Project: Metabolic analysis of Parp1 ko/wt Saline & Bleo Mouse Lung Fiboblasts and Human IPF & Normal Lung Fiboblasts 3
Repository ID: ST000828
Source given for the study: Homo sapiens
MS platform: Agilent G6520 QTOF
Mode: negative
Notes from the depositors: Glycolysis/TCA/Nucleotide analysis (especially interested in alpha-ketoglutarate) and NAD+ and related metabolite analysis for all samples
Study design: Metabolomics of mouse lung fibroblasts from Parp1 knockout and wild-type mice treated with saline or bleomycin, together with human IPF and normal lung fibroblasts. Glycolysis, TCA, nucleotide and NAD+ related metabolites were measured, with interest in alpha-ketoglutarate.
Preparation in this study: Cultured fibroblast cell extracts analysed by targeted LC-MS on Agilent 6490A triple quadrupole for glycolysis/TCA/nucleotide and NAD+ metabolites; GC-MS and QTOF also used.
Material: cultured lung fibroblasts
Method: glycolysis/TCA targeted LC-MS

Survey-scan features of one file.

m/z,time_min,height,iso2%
787.542,3.39,7.1e2,-
347.012,3.39,7.1e2,-
230.088,3.39,6.8e2,-
779.487,3.39,6.0e2,-
741.475,3.41,1.5e3,-
349.238,3.41,1.3e3,-
281.037,3.42,1.3e3,-
305.031,3.42,9.0e2,-
438.294,3.44,1.1e3,-
357.928,3.44,8.5e2,-
387.015,3.44,7.7e2,-
463.300,3.44,7.3e2,-
271.087,3.44,6.6e2,-
137.031,3.44,5.8e2,-
425.242,3.46,1.1e3,-
757.502,3.46,1.0e3,-
717.482,3.46,9.4e2,-
125.025,3.46,8.1e2,-
227.071,3.46,6.7e2,-
395.246,3.47,1.6e3,-
524.274,3.47,1.3e3,-
240.077,3.47,8.6e2,-
684.607,3.47,6.8e2,-
498.262,3.47,6.0e2,-
502.290,3.47,5.9e2,-
572.482,3.47,5.9e2,-
338.211,3.47,5.9e2,-
199.165,3.49,9.0e2,-
807.491,3.49,8.3e2,-
439.274,3.49,7.6e2,-
245.071,3.49,6.4e2,-
479.189,3.49,5.8e2,-
1062.018,3.51,1.1e3,-
476.279,3.51,8.8e2,-
495.157,3.51,6.7e2,-
345.009,3.51,6.2e2,-
261.058,3.52,1.6e3,-
760.521,3.52,1.2e3,-
413.240,3.52,7.1e2,-
192.956,3.52,5.8e2,-
129.091,3.54,1.0e3,-
174.990,3.54,9.0e2,-
763.523,3.54,6.7e2,-
451.274,3.56,6.9e2,-
439.284,3.56,6.7e2,-
282.248,3.56,6.0e2,-
871.535,3.56,5.9e2,-
380.989,3.56,5.9e2,-
247.039,3.57,1.2e3,-
316.119,3.57,1.0e3,-
469.282,3.57,8.5e2,-
731.489,3.57,6.3e2,-
395.152,3.57,6.1e2,-
340.992,3.57,5.9e2,-
425.250,3.59,1.2e3,-
208.068,3.59,1.1e3,-
95.013,3.59,7.6e2,-
831.491,3.59,6.5e2,-
437.431,3.59,6.4e2,-
734.508,3.61,1.4e3,-
308.197,3.61,1.2e3,-
451.449,3.61,6.7e2,-
152.933,3.61,6.3e2,-
411.240,3.62,1.6e3,-
752.544,3.62,7.3e2,-
485.278,3.62,7.0e2,-
233.154,3.62,6.4e2,-
435.205,3.64,1.5e3,-
717.472,3.64,1.0e3,-
969.000,3.64,8.1e2,-
357.930,3.64,7.5e2,-
790.545,3.64,6.0e2,-
430.080,3.66,8.9e2,-
423.418,3.66,6.3e2,-
181.007,3.66,6.0e2,-
417.209,3.67,1.7e3,-
441.251,3.67,1.2e3,-
363.222,3.67,9.1e2,-
409.402,3.67,7.8e2,-
199.170,3.67,6.9e2,-
176.043,3.69,1.2e3,-
441.246,3.69,1.2e3,-
1062.013,3.69,1.0e3,-
763.536,3.69,8.0e2,-
382.375,3.69,7.6e2,-
154.945,3.69,6.5e2,-
292.072,3.71,8.3e2,-
439.377,3.71,7.8e2,-
177.039,3.71,6.1e2,-
335.125,3.71,5.8e2,-
349.206,3.74,1.0e3,-
242.175,3.76,9.3e2,-
941.008,3.77,1.1e3,-
156.993,3.77,7.3e2,-
212.084,3.77,6.5e2,-
176.046,3.79,1.1e3,-
395.387,3.79,9.2e2,-
805.477,3.81,1.0e3,-
897.013,3.81,9.4e2,-
176.990,3.81,8.6e2,-
425.362,3.82,9.4e2,-
366.343,3.82,6.9e2,-
154.943,3.82,6.4e2,-
365.341,3.86,1.5e3,-
305.020,3.86,1.2e3,-
251.138,3.86,8.0e2,-
411.347,3.86,7.2e2,-
383.141,3.86,7.2e2,-
368.357,3.87,8.0e2,-
751.540,3.87,8.0e2,-
423.221,3.87,7.9e2,-
693.470,3.87,6.6e2,-
387.020,3.87,6.2e2,-
132.088,3.87,6.0e2,-
223.020,3.89,9.1e2,-
249.971,3.89,7.1e2,-
436.285,3.89,6.6e2,-
328.182,3.89,6.4e2,-
183.009,3.91,1.7e3,-
369.128,3.91,8.2e2,-
757.977,3.91,6.2e2,-
467.301,3.92,1.1e3,-
298.999,3.92,9.0e2,-
481.309,3.92,8.0e2,-
135.045,3.92,7.9e2,-
390.266,3.92,7.1e2,-
792.534,3.92,5.9e2,-
208.071,3.94,1.3e3,-
353.339,3.94,1.3e3,-
251.130,3.94,9.2e2,-
340.327,3.94,7.4e2,-
385.309,3.94,6.0e2,-
156.988,3.94,5.8e2,-
387.319,3.96,6.6e2,-
715.971,3.97,1.5e3,-
218.035,3.97,1.4e3,-
397.326,3.97,1.1e3,-
181.003,3.97,6.4e2,-
340.992,3.97,6.3e2,-
380.986,3.97,6.1e2,-
768.539,3.99,7.0e2,-
481.301,4.01,6.4e2,-
299.148,4.02,1.3e3,-
188.042,4.02,9.9e2,-
844.528,4.02,7.0e2,-
241.214,4.04,1.7e3,-
275.168,4.04,1.6e3,-
361.308,4.04,1.2e3,-
794.521,4.04,8.5e2,-
337.200,4.04,8.4e2,-
791.492,4.04,7.9e2,-
156.991,4.04,7.2e2,-
209.067,4.04,6.7e2,-
247.040,4.06,1.7e3,-
383.311,4.06,1.1e3,-
684.601,4.06,5.8e2,-
387.013,4.06,5.8e2,-
337.310,4.07,1.6e3,-
369.122,4.07,1.2e3,-
369.298,4.07,1.0e3,-
335.291,4.07,8.2e2,-
225.076,4.07,7.9e2,-
135.047,4.07,6.8e2,-
143.036,4.09,1.3e3,-
307.167,4.09,1.1e3,-
499.366,4.09,9.2e2,-
356.270,4.09,8.5e2,-
334.282,4.09,8.3e2,-
267.150,4.09,8.2e2,-
738.518,4.09,6.0e2,-
1008.005,4.11,1.2e3,-
360.297,4.11,1.0e3,-
698.620,4.11,9.8e2,-
299.002,4.11,9.2e2,-
323.181,4.11,8.8e2,-
593.975,4.11,7.0e2,-
150.935,4.11,6.9e2,-
725.526,4.11,5.9e2,-
325.309,4.12,1.7e3,-
228.066,4.12,8.8e2,-
1034.990,4.12,6.1e2,-
299.253,4.12,5.9e2,-
492.038,4.12,5.8e2,-
335.294,4.14,9.6e2,-
219.041,4.14,8.9e2,-
177.040,4.14,7.7e2,-
229.088,4.14,6.4e2,-
71.014,4.16,1.7e3,-
307.158,4.16,9.6e2,-
149.043,4.16,7.5e2,-
858.974,4.16,6.4e2,-
513.224,4.17,8.0e2,-
199.168,4.17,6.7e2,-
154.943,4.17,5.9e2,-
367.231,4.19,1.5e3,-
513.230,4.19,8.5e2,-
465.320,4.19,6.5e2,-
131.033,4.21,7.9e2,-
355.191,4.21,7.6e2,-
286.271,4.21,7.5e2,-
94.924,4.21,6.2e2,-
682.587,4.21,5.8e2,-
143.034,4.22,1.5e3,-
176.988,4.22,8.6e2,-
253.217,4.24,1.5e3,-
247.042,4.24,1.0e3,-
356.267,4.24,8.9e2,-
780.027,4.26,1.2e3,-
1062.018,4.26,1.1e3,-
357.926,4.26,8.2e2,-
174.991,4.26,7.6e2,-
85.029,4.27,1.5e3,-
509.321,4.27,1.3e3,-
188.041,4.27,1.1e3,-
329.409,4.27,8.1e2,-
343.232,4.27,6.1e2,-
132.091,4.29,1.1e3,-
381.243,4.29,8.5e2,-
511.326,4.29,7.7e2,-
149.046,4.29,7.5e2,-
271.085,4.29,6.6e2,-
401.215,4.29,6.2e2,-
334.279,4.29,5.9e2,-
171.101,4.31,1.4e3,-
293.245,4.31,8.8e2,-
342.197,4.31,8.4e2,-
387.192,4.31,8.2e2,-
229.082,4.31,7.0e2,-
289.109,4.31,6.2e2,-
340.990,4.32,6.6e2,-
855.521,4.32,6.0e2,-
380.250,4.34,8.8e2,-
150.933,4.34,8.5e2,-
385.233,4.34,7.9e2,-
367.227,4.36,1.2e3,-
509.309,4.37,1.5e3,-
485.311,4.37,1.1e3,-
357.176,4.37,8.7e2,-
909.548,4.37,8.1e2,-
513.218,4.37,7.2e2,-
211.064,4.37,6.0e2,-
464.329,4.39,1.7e3,-
889.560,4.39,9.2e2,-
795.515,4.39,9.2e2,-
387.015,4.39,6.7e2,-
277.144,4.39,6.5e2,-
709.939,4.39,6.2e2,-
843.524,4.41,1.3e3,-
209.078,4.41,8.0e2,-
125.024,4.41,8.0e2,-
269.088,4.41,6.8e2,-
340.995,4.41,6.2e2,-
177.040,4.41,5.8e2,-
377.237,4.42,1.3e3,-
340.989,4.42,7.3e2,-
201.036,4.42,7.2e2,-
457.309,4.42,6.3e2,-
240.079,4.44,1.6e3,-
299.257,4.44,1.2e3,-
868.538,4.44,1.1e3,-
978.976,4.44,1.0e3,-
895.565,4.44,1.0e3,-
357.928,4.44,8.7e2,-
508.302,4.44,8.7e2,-
969.000,4.44,8.4e2,-
945.502,4.44,6.3e2,-
343.234,4.44,5.9e2,-
297.268,4.46,1.7e3,-
881.518,4.46,1.5e3,-
469.943,4.46,7.1e2,-
204.015,4.46,6.8e2,-
171.101,4.47,1.3e3,-
911.564,4.47,1.2e3,-
249.153,4.47,1.1e3,-
174.991,4.47,9.3e2,-
844.544,4.47,8.8e2,-
229.080,4.47,8.2e2,-
355.197,4.47,7.0e2,-
1036.068,4.47,6.7e2,-
259.242,4.47,6.2e2,-
356.175,4.47,6.1e2,-
462.312,4.49,8.6e2,-
209.082,4.49,7.2e2,-
365.137,4.49,7.1e2,-
828.987,4.49,6.6e2,-
767.538,4.49,5.8e2,-
292.071,4.51,1.4e3,-
1008.001,4.51,9.6e2,-
999.018,4.51,9.4e2,-
897.574,4.51,9.3e2,-
481.963,4.51,7.2e2,-
279.385,4.51,7.0e2,-
294.068,4.51,7.0e2,-
924.049,4.51,6.5e2,-
181.006,4.51,6.3e2,-
228.063,4.52,1.0e3,-
293.244,4.52,9.2e2,-
156.990,4.52,6.5e2,-
481.289,4.54,1.1e3,-
757.978,4.54,7.9e2,-
883.997,4.54,7.6e2,-
259.098,4.54,7.2e2,-
317.225,4.56,1.4e3,-
944.507,4.56,6.9e2,-
291.224,4.56,6.1e2,-
299.253,4.57,1.1e3,-
873.561,4.57,1.1e3,-
959.481,4.57,1.0e3,-
353.204,4.57,6.8e2,-
204.020,4.57,6.6e2,-
513.223,4.59,1.3e3,-
315.217,4.59,9.1e2,-
459.293,4.59,8.6e2,-
153.032,4.59,8.0e2,-
841.513,4.59,7.4e2,-
449.309,4.59,5.8e2,-
269.084,4.61,9.5e2,-
898.573,4.61,6.0e2,-
347.256,4.61,5.8e2,-
855.510,4.62,1.4e3,-
433.280,4.62,1.1e3,-
183.005,4.62,9.4e2,-
151.049,4.62,7.3e2,-
352.222,4.62,6.8e2,-
221.014,4.62,6.6e2,-
861.546,4.62,6.3e2,-
436.301,4.67,1.0e3,-
169.074,4.67,7.2e2,-
304.063,4.67,6.3e2,-
1176.234,4.69,1.3e3,-
365.225,4.69,6.8e2,-
363.218,4.69,6.3e2,-
367.105,4.69,5.9e2,-
943.504,4.71,1.2e3,-
421.229,4.71,1.1e3,-
278.220,4.71,8.2e2,-
481.300,4.71,7.1e2,-
256.378,4.72,8.5e2,-
230.993,4.72,8.0e2,-
258.237,4.72,5.8e2,-
293.182,4.74,1.5e3,-
984.985,4.74,7.0e2,-
999.011,4.76,6.2e2,-
294.069,4.77,8.9e2,-
1005.010,4.77,6.0e2,-
835.528,4.77,5.9e2,-
299.258,4.79,1.2e3,-
235.179,4.79,1.1e3,-
183.007,4.79,9.4e2,-
252.204,4.79,7.0e2,-
181.007,4.79,6.0e2,-
481.962,4.79,6.0e2,-
1080.011,4.81,5.9e2,-
684.604,4.81,5.8e2,-
325.187,4.82,1.6e3,-
129.090,4.82,9.3e2,-
349.208,4.82,8.5e2,-
340.990,4.82,6.9e2,-
909.990,4.82,6.1e2,-
249.031,4.84,1.4e3,-
177.036,4.84,6.7e2,-
221.016,4.86,8.4e2,-
256.381,4.86,6.7e2,-
889.560,4.86,6.2e2,-
833.520,4.86,6.1e2,-
819.524,4.86,6.0e2,-
299.002,4.87,8.6e2,-
297.146,4.87,7.6e2,-
195.139,4.87,6.4e2,-
558.289,4.89,1.2e3,-
345.242,4.89,1.2e3,-
188.035,4.89,9.3e2,-
343.223,4.91,1.1e3,-
123.043,4.91,8.4e2,-
270.247,4.91,7.5e2,-
355.200,4.91,6.8e2,-
199.166,4.91,6.4e2,-
240.078,4.92,1.7e3,-
349.204,4.92,8.5e2,-
169.072,4.92,7.1e2,-
298.245,4.92,6.7e2,-
187.094,4.92,6.3e2,-
559.301,4.94,1.3e3,-
271.224,4.94,1.2e3,-
377.084,4.94,6.9e2,-
447.132,4.96,8.9e2,-
337.221,4.96,8.0e2,-
275.054,4.96,7.1e2,-
236.096,4.96,6.2e2,-
247.169,4.97,7.3e2,-
177.039,4.97,6.6e2,-
153.030,4.99,1.1e3,-
342.160,4.99,7.4e2,-
221.014,5.01,1.2e3,-
179.176,5.01,1.0e3,-
228.064,5.01,6.6e2,-
343.227,5.02,8.5e2,-
347.254,5.02,6.8e2,-
275.050,5.02,6.1e2,-
355.202,5.04,7.9e2,-
